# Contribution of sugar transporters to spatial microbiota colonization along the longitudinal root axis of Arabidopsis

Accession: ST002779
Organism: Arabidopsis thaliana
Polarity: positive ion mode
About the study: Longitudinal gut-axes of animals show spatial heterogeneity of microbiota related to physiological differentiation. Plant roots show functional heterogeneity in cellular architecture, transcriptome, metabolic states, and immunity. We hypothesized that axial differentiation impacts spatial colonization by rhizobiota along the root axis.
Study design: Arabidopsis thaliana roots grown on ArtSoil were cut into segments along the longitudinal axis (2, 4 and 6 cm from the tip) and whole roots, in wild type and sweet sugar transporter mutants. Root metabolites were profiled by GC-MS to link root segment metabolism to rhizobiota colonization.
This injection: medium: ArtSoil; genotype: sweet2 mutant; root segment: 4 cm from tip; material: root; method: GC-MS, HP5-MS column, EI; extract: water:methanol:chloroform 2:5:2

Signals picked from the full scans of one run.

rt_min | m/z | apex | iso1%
23.92 | 109.1 | 3.1e4 | -
23.92 | 131.1 | 2.9e4 | -
23.92 | 135.1 | 2.8e4 | -
23.92 | 163.1 | 2.6e4 | 18
23.92 | 160.1 | 2.5e4 | -
23.92 | 130.1 | 2.4e4 | -
23.92 | 143.1 | 2.4e4 | -
23.92 | 93.1 | 2.2e4 | -
23.92 | 85.1 | 2.2e4 | 9
23.92 | 69.1 | 2.1e4 | 12
23.93 | 396.4 | 1.5e5 | 33
23.93 | 486.5 | 6.1e4 | 41
23.93 | 105.1 | 3.2e4 | -
23.93 | 275.3 | 2.8e4 | 26
23.93 | 213.2 | 2.5e4 | -
23.93 | 217.1 | 2.4e4 | 24
23.93 | 120.1 | 2.2e4 | -
23.93 | 79.1 | 2.2e4 | -
24.67 | 221.1 | 2.9e4 | 24
24.67 | 355.1 | 2.8e4 | 36
